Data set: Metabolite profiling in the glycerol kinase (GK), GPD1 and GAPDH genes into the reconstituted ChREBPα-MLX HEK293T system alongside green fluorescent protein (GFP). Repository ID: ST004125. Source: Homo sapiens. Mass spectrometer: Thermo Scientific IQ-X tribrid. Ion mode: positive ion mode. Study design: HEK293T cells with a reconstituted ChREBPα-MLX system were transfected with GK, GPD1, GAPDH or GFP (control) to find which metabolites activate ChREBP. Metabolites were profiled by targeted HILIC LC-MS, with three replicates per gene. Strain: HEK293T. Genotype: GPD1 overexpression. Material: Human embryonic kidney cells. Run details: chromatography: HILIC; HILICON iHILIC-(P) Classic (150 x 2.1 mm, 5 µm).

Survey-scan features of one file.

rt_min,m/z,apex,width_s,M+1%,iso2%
8.46,257.042,2.8e5,11,-,-
8.46,123.044,1.2e5,9,-,-
8.46,826.191,9.8e4,6,-,-
8.46,479.247,8.0e4,8,-,-
8.46,221.021,5.5e4,9,-,-
8.46,102.066,5.3e4,68,-,-
8.46,535.096,5.2e4,6,-,-
8.46,300.085,4.7e4,6,-,-
8.46,261.037,4.6e4,8,-,-
8.46,203.011,4.3e4,8,-,-
8.46,217.082,3.6e4,8,-,-
8.48,131.118,1.6e5,9,-,-
8.48,260.136,1.2e5,8,-,-
8.48,282.119,1.2e5,8,-,-
8.48,291.119,7.4e4,8,-,-
8.48,322.107,6.7e4,8,-,-
8.48,318.178,4.9e4,8,-,-
8.48,329.194,4.7e4,14,-,-
8.48,206.055,3.8e4,6,-,-
8.51,277.140,6.3e5,8,13,-
8.51,274.093,3.3e5,8,-,-
8.51,112.051,2.7e5,9,-,-
8.51,292.103,1.9e5,9,11,-
8.51,347.168,8.1e4,8,-,-
8.51,321.130,6.8e4,6,-,-
8.51,142.086,3.9e4,75,-,-
8.53,221.077,2.9e5,8,10,-
8.53,146.980,1.6e5,80,-,-
8.53,418.205,6.1e4,11,-,-
8.53,469.107,4.6e4,6,-,-
8.53,180.087,4.2e4,12,-,-
8.53,231.027,4.1e4,6,-,-
8.53,174.896,3.5e4,7,-,-
8.56,416.861,2.6e5,6,-,-
8.56,173.021,2.4e5,11,-,-
8.56,196.961,2.2e5,7,-,-
8.56,192.033,2.0e5,14,8,-
8.56,400.901,1.2e5,7,-,-
8.56,336.895,6.6e4,7,-,-
8.56,454.817,4.8e4,7,-,-
8.58,98.984,6.3e5,7,-,-
8.58,248.088,5.1e5,9,7,-
8.58,279.048,3.8e5,7,-,-
8.58,198.097,3.5e5,7,-,-
8.58,349.055,1.7e5,9,-,-
8.58,261.120,1.2e5,9,-,-
8.58,137.046,7.0e4,12,-,-
8.58,244.093,5.7e4,11,-,-
8.58,287.034,5.1e4,9,-,-
8.58,181.071,4.6e4,6,-,-
8.58,357.935,3.4e4,6,-,-
8.61,102.055,5.8e5,12,-,-
8.61,465.993,3.2e5,7,18,-
8.61,348.071,2.5e5,9,13,-
8.61,233.042,2.0e5,7,-,-
8.61,450.019,1.9e5,7,-,-
8.61,645.961,1.7e5,6,32,-
8.61,190.071,1.6e5,26,9,-
8.61,150.055,1.4e5,11,-,-
8.61,414.885,1.3e5,9,-,-
8.61,107.008,1.0e5,6,-,-
8.61,631.977,9.7e4,7,-,-
8.61,611.103,9.6e4,7,-,-
8.61,451.241,9.0e4,7,-,-
8.61,373.030,8.2e4,6,-,-
8.61,107.011,8.1e4,6,-,-
8.61,508.172,7.9e4,7,-,-
8.61,454.034,7.6e4,7,-,-
8.61,569.056,7.0e4,6,-,-
8.61,639.073,6.7e4,7,-,-
8.61,613.160,6.5e4,9,-,-
8.61,179.049,6.0e4,38,-,-
8.61,135.065,5.8e4,6,-,-
8.61,745.914,5.7e4,6,-,-
8.61,567.971,5.5e4,7,-,-
8.61,506.015,5.0e4,7,-,-
8.61,735.121,4.7e4,6,-,-
8.61,547.984,4.5e4,7,-,-
8.61,310.097,4.0e4,42,-,-
8.61,304.060,4.0e4,7,-,-
8.61,301.017,3.8e4,6,-,-
8.61,305.135,3.8e4,9,-,-
8.61,210.076,3.7e4,6,-,-
8.61,231.062,3.5e4,7,-,-
8.61,203.053,3.4e4,6,-,-
8.61,120.068,3.3e4,60,-,-
8.61,81.034,3.3e4,6,-,-
8.63,142.027,2.9e5,9,-,-
8.63,311.091,7.7e4,9,-,-
8.63,164.074,4.3e4,11,-,-
8.63,120.011,3.7e4,8,-,-
8.63,147.083,3.6e4,15,-,-
8.66,247.094,1.6e5,11,-,-
8.66,356.102,1.2e5,8,-,-
8.66,437.134,1.1e5,11,-,-
8.66,97.028,5.5e4,9,-,-
8.66,639.125,4.1e4,9,-,-
8.66,338.102,3.2e4,9,-,-
8.68,291.119,2.0e5,6,-,-
8.68,230.066,4.7e4,9,-,-
8.68,376.136,4.1e4,8,-,-
8.68,273.108,3.3e4,8,-,-
8.71,263.124,5.5e5,8,11,-
8.71,379.129,1.6e5,8,15,-
8.71,187.071,6.9e4,9,-,-
8.74,324.060,1.4e5,9,-,-
8.74,116.075,3.9e4,12,-,-
8.74,219.098,3.8e4,15,-,-
8.74,148.074,3.3e4,18,-,-
8.76,129.066,5.5e5,16,6,-
8.76,204.123,3.7e5,8,9,-
8.76,162.113,3.6e5,8,8,-
8.76,133.074,1.5e5,17,-,-
8.76,126.022,1.5e5,8,-,-
8.76,146.118,1.3e5,9,-,-
8.76,290.146,5.9e4,14,-,-
8.79,132.079,2.4e5,25,-,-
8.79,348.141,1.1e5,6,-,-
8.79,132.071,8.2e4,14,-,-
8.79,319.162,4.1e4,8,-,-
8.81,243.027,6.1e5,6,6,-
8.81,277.103,4.5e5,6,-,-
8.81,202.071,4.5e5,16,8,-
8.81,102.128,4.2e5,43,8,-
8.81,367.118,2.2e5,6,10,-
8.81,145.050,1.9e5,8,-,-
8.81,298.993,1.0e5,6,-,-
8.81,261.037,9.0e4,5,-,-
8.81,260.053,6.8e4,8,-,-
8.81,250.081,6.3e4,20,-,-
8.81,278.064,6.2e4,8,-,-
8.81,283.019,5.5e4,9,-,-
8.81,99.044,5.2e4,8,-,-
8.81,319.073,4.9e4,5,-,-
8.81,259.093,4.4e4,5,-,-
8.81,127.039,3.9e4,8,-,-
8.81,748.299,3.3e4,6,-,-
8.84,354.124,4.2e5,8,15,-
8.84,264.040,2.9e5,9,-,-
8.84,264.102,2.0e5,8,-,-
8.84,346.021,1.9e5,14,14,-
8.84,109.028,1.7e5,6,-,-
8.84,233.113,1.5e5,8,-,-
8.84,941.993,9.8e4,8,-,-
8.84,941.910,9.3e4,9,-,-
8.84,294.076,5.6e4,9,-,-
8.84,869.533,5.4e4,6,-,-
8.84,238.094,4.7e4,8,-,-
8.84,369.135,4.2e4,8,-,-
8.84,372.134,4.2e4,11,-,-
8.84,370.119,4.0e4,6,-,-
8.84,263.054,3.5e4,19,-,-
8.84,323.005,3.2e4,12,-,-
8.87,304.162,1.8e5,14,-,-
8.87,942.244,7.2e4,6,-,-
8.87,941.742,6.4e4,11,151,-
8.87,941.827,6.2e4,19,150,-
8.87,228.110,5.0e4,9,-,-
8.87,173.056,4.3e4,9,-,-
8.87,869.610,4.0e4,9,-,-
8.89,250.094,2.9e5,11,11,-
8.89,134.045,1.1e5,9,-,-
8.89,869.379,4.4e4,12,-,-
8.89,351.124,3.9e4,9,-,-
8.92,223.062,3.9e5,9,-,-
8.92,338.077,3.1e5,8,-,-
8.92,223.065,2.9e5,9,-,-
8.92,561.198,1.6e5,8,25,-
8.92,184.048,1.6e5,9,-,-
8.92,348.071,1.4e5,12,-,-
8.92,223.092,1.3e5,9,-,-
8.92,912.164,1.1e5,9,-,-
8.92,445.142,9.6e4,8,-,-
8.92,451.168,8.1e4,9,-,-
8.92,394.092,7.2e4,9,-,-
8.92,527.062,4.8e4,6,-,-
8.92,311.073,4.0e4,12,-,-
8.92,158.027,3.5e4,9,-,-
8.92,218.125,3.5e4,8,-,-
8.92,148.043,3.3e4,14,-,-
8.94,156.077,6.1e5,14,7,-
8.94,245.057,5.2e5,9,11,-
8.94,178.053,4.8e5,9,7,-
8.94,175.054,3.5e5,9,-,-
8.94,224.073,3.1e5,8,-,-
8.94,88.022,2.5e5,9,-,-
8.94,262.140,9.5e4,16,-,-
8.94,239.070,9.5e4,9,-,-
8.94,177.069,7.5e4,9,-,-
8.94,278.995,5.5e4,11,-,-
8.94,129.048,5.2e4,8,-,-
8.94,161.027,5.0e4,9,-,-
8.94,136.043,4.7e4,11,-,-
8.94,173.038,4.1e4,9,-,-
8.94,447.068,3.6e4,6,-,-
8.94,305.135,3.3e4,12,-,-
8.97,83.060,3.3e5,59,-,-
8.97,276.156,2.9e5,6,-,-
8.97,250.051,1.8e5,12,-,-
8.97,176.038,1.7e5,11,-,-
8.97,232.141,1.4e5,8,-,-
8.97,221.059,1.2e5,11,-,-
8.97,309.166,8.0e4,9,-,-
8.97,360.141,6.7e4,9,-,-
8.97,185.116,6.7e4,14,-,-
8.97,110.071,6.4e4,12,-,-
8.97,920.345,4.8e4,6,-,-
8.97,194.048,4.3e4,12,-,-
8.97,204.134,4.0e4,6,-,-
8.97,234.077,3.9e4,14,-,-
8.97,346.125,3.7e4,12,-,-
8.97,123.964,3.5e4,53,-,-
9.00,74.096,6.6e5,11,-,-
9.00,243.027,4.5e5,6,-,-
9.00,492.009,3.9e5,6,11,-
9.00,365.113,3.8e5,8,-,-
9.00,789.130,3.7e5,9,30,-
9.00,262.051,3.7e5,25,-,-
9.00,98.071,2.8e5,6,-,-
9.00,219.006,2.7e5,6,-,-
9.00,237.016,2.6e5,6,-,-
9.00,261.037,2.5e5,6,-,-
9.00,273.037,2.3e5,14,-,-
9.00,132.066,1.6e5,81,-,-
9.00,273.054,1.6e5,6,-,-
9.00,291.065,1.3e5,6,-,-
9.00,158.154,1.3e5,54,-,-
9.00,272.053,1.3e5,8,-,-
9.00,103.087,1.2e5,8,-,-
9.00,92.037,1.1e5,31,-,-
9.00,513.978,8.7e4,6,-,-
9.00,179.049,6.8e4,20,-,-
9.00,173.092,6.5e4,81,-,-
9.00,260.186,6.4e4,25,-,-
9.00,165.114,5.9e4,23,-,-
9.00,329.004,5.9e4,5,-,-
9.00,119.082,5.5e4,12,-,-
9.00,200.184,5.4e4,65,-,-
9.00,133.105,5.1e4,31,-,-
9.00,374.156,4.8e4,8,-,-
9.00,174.076,4.6e4,5,-,-
9.00,292.103,4.4e4,8,-,-
9.00,140.995,4.2e4,6,-,-
9.00,109.076,4.2e4,22,-,-
9.00,271.183,3.9e4,23,-,-
9.00,101.107,3.6e4,27,-,-
9.00,100.039,3.5e4,53,-,-
9.00,280.990,3.4e4,8,-,-
9.00,184.087,3.2e4,14,-,-
9.00,139.050,3.2e4,28,-,-
9.02,133.074,1.8e5,25,-,-
9.05,303.048,2.4e5,14,-,-
9.05,348.141,1.2e5,6,-,-
9.05,116.075,4.5e4,42,-,-
9.05,327.086,3.8e4,6,-,-
9.07,567.063,1.8e5,8,-,-
9.07,605.019,1.7e5,9,17,-
9.07,809.012,1.7e5,6,-,-
9.07,97.028,1.2e5,9,-,-
9.07,589.045,9.0e4,11,-,-
9.07,307.033,8.1e4,8,-,-
9.07,436.150,7.8e4,8,-,-
9.07,274.972,7.3e4,6,-,-
9.07,228.112,7.0e4,22,-,-
9.07,292.983,5.7e4,8,-,-
9.07,219.134,4.5e4,8,-,-
9.07,229.097,3.8e4,28,-,-
9.07,353.120,3.4e4,6,-,-
9.10,134.045,1.9e5,8,-,-
9.10,177.051,1.8e5,8,-,-
9.10,228.089,7.9e4,23,-,-
9.13,277.103,3.7e5,6,-,-
9.13,291.119,1.8e5,9,13,-
9.13,482.997,1.6e5,8,-,-
9.13,500.024,1.5e5,8,-,-
9.13,259.093,5.0e4,6,-,-
9.13,219.098,3.5e4,30,-,-
9.15,186.016,2.6e5,8,-,-
9.15,318.041,1.7e5,8,-,-
9.15,100.112,1.2e5,28,-,-
9.15,349.118,1.2e5,27,-,-
9.15,239.139,9.9e4,36,-,-
9.15,504.967,6.8e4,8,-,-
9.15,167.082,6.7e4,45,-,-
9.15,207.124,5.7e4,44,-,-
9.15,88.039,5.6e4,9,-,-
9.15,236.164,4.5e4,11,-,-
9.15,151.097,3.7e4,72,-,-
9.15,265.632,3.6e4,6,-,-
9.15,240.160,3.4e4,36,-,-
9.18,204.123,3.7e5,14,-,-
9.18,132.071,7.8e4,22,-,-
9.18,250.082,5.8e4,16,-,-
9.18,338.102,5.7e4,9,-,-
9.18,290.146,5.2e4,9,-,-
9.18,294.091,4.6e4,11,-,-
9.18,218.139,4.1e4,22,-,-
9.18,138.066,3.8e4,81,-,-
9.20,977.368,3.3e4,6,-,-
9.23,291.130,4.0e5,8,14,-
9.23,190.108,1.4e5,25,-,-
9.23,202.180,1.1e5,44,13,-
9.23,116.073,1.0e5,20,-,-
9.23,306.077,9.6e4,23,-,-
9.23,119.090,9.3e4,45,-,-
9.23,150.058,7.9e4,97,-,-
9.23,247.167,6.9e4,36,-,-
9.23,266.056,6.3e4,14,-,-
9.23,112.087,6.0e4,34,-,-
9.23,346.048,5.8e4,12,-,-
9.23,117.066,5.6e4,44,-,-
9.23,283.123,5.4e4,28,-,-
9.23,141.066,5.3e4,56,-,-
9.23,152.057,5.3e4,6,-,-
9.23,226.180,4.9e4,36,-,-
9.23,188.176,4.8e4,14,-,-
9.23,226.144,4.8e4,27,-,-
9.23,464.193,4.7e4,8,-,-
9.23,174.896,3.9e4,11,-,-
9.23,158.922,3.7e4,11,-,-
9.23,170.081,3.6e4,54,-,-
9.23,332.075,3.5e4,12,-,-
9.23,118.088,3.4e4,14,-,-
9.23,170.093,3.4e4,37,-,-
9.26,364.066,5.4e5,8,10,-
9.26,90.091,3.2e5,59,-,-
9.26,538.084,1.2e5,6,-,-
9.26,95.060,1.0e5,36,-,-
9.26,265.112,6.0e4,14,-,-
9.26,426.092,5.8e4,6,-,-
9.26,269.108,4.9e4,53,-,-
9.26,402.022,4.9e4,6,-,-
9.28,132.072,6.5e4,19,-,-
9.31,88.112,2.9e5,13,8,-
9.31,176.038,2.5e5,8,-,-
9.31,234.109,1.9e5,9,-,-
9.31,442.966,1.1e5,6,-,-
9.31,426.992,1.1e5,6,-,-
9.31,334.125,1.1e5,6,-,-
9.31,417.162,8.8e4,9,-,-
9.31,766.700,8.0e4,6,-,-
9.31,228.113,7.7e4,14,-,-
9.31,375.115,7.4e4,6,-,-
9.31,766.624,7.4e4,9,-,-
9.31,906.282,7.2e4,6,-,-
9.31,295.150,6.4e4,22,-,-
9.31,905.826,6.2e4,14,-,-
9.31,362.120,5.9e4,6,-,-
9.31,127.050,4.7e4,77,-,-
9.31,166.098,4.7e4,47,-,-
9.31,359.086,4.4e4,8,-,-
9.31,114.071,4.3e4,56,-,-
9.31,712.008,3.8e4,6,-,-
9.31,228.117,3.4e4,12,-,-
9.33,261.037,2.5e5,8,-,-
9.33,830.676,1.9e5,8,-,-
9.33,830.509,1.2e5,9,-,-
9.33,830.426,1.1e5,8,105,-
9.33,442.148,1.0e5,9,-,-
9.33,274.015,8.5e4,11,-,-
9.33,270.014,8.2e4,6,-,-
9.33,906.192,8.0e4,9,-,-
9.33,155.011,7.4e4,6,-,-
9.33,830.342,7.1e4,9,-,-
9.33,905.917,6.5e4,11,-,-
9.33,766.933,6.1e4,8,-,-
9.33,830.258,5.5e4,6,189,-
9.33,766.549,5.3e4,14,-,-
9.33,283.019,5.2e4,6,-,-
9.33,906.100,4.7e4,9,-,-
9.33,252.988,3.4e4,6,-,-
9.36,225.016,2.6e5,9,-,-
9.36,127.039,2.3e5,8,-,-
9.36,243.027,1.5e5,9,-,-
9.36,207.006,1.1e5,6,-,-
9.36,278.064,1.1e5,9,-,-
9.36,98.984,9.8e4,8,-,-
9.36,766.778,9.3e4,9,-,-
9.36,766.856,5.3e4,8,-,-
9.39,243.074,4.5e5,11,7,-
9.39,145.097,4.8e4,29,-,-
9.39,333.059,3.2e4,8,-,-
9.41,277.103,5.1e5,8,11,-
9.41,337.172,2.6e5,9,17,-
9.41,906.009,1.2e5,17,-,-
9.41,126.022,1.2e5,8,-,-
9.41,319.114,8.3e4,8,-,-
9.41,830.843,7.6e4,14,-,-
9.41,768.033,6.7e4,6,-,-
9.41,790.003,6.5e4,6,-,-
9.41,905.736,4.7e4,9,-,-
9.44,654.187,1.1e5,8,25,-
9.44,327.597,6.7e4,9,41,-
9.44,195.977,6.1e4,8,-,-
9.44,508.039,5.9e4,9,-,-
9.44,750.070,3.7e4,9,-,-
9.46,123.040,5.9e5,11,3,13
9.46,104.111,3.0e5,12,-,-
9.46,547.000,2.7e5,9,24,16
9.46,104.111,2.6e5,15,-,-
